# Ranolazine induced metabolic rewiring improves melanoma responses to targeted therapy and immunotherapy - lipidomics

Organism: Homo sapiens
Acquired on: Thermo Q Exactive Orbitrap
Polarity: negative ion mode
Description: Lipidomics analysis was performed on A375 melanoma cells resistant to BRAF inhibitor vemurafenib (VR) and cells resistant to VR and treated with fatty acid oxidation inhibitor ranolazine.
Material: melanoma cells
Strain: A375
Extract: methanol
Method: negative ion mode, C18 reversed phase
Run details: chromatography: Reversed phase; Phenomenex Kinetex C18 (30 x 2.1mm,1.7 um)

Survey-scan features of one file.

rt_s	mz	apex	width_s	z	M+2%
30	540.0540	1.7e4	6	-	-
30	196.8540	1.6e4	2	-	-
30	329.0622	1.4e4	6	-	-
30	308.0726	1.4e4	6	-	-
30	141.0647	1.3e4	5	-	-
30	458.9376	1.2e4	2	-	-
30	182.8560	1.2e4	2	-	-
30	292.9347	1.1e4	4	-	-
31	211.9288	1.0e5	10	-	-
31	141.0346	2.1e4	4	-	-
31	186.8863	1.5e4	5	-	-
31	158.9881	8.6e3	5	-	-
31	139.0390	9.7e3	9	-	-
32	165.9782	2.6e4	8	-	-
32	268.9833	1.3e4	7	-	-
32	168.0019	8.4e4	8	-	-
32	189.0388	1.6e4	4	-	-
32	140.9828	9.4e3	4	-	-
33	165.0549	1.2e4	12	-	-
33	317.1972	9.6e3	7	-	-
33	233.1039	6.3e3	6	-	-
33	386.9431	7.9e3	4	-	-
33	168.9199	7.3e3	3	-	-
34	387.2027	7.7e3	3	-	-
34	342.2289	7.6e3	2	-	-
34	239.0921	7.5e3	7	-	-
34	144.0557	7.4e3	5	-	-
34	247.1198	6.6e3	4	-	-
34	289.1666	5.8e3	5	-	-
34	345.1559	7.4e3	2	-	-
35	237.9736	1.5e4	7	-	-
35	287.1508	1.1e4	7	-	-
35	237.1496	7.7e3	7	-	-
35	177.0775	6.8e3	3	-	-
35	213.1242	6.8e3	3	-	-
35	219.1248	6.3e3	5	-	-
35	200.0926	6.1e3	3	-	-
35	235.1200	6.0e3	4	-	-
35	168.1134	5.6e3	4	-	-
35	299.2593	1.2e4	13	-	-
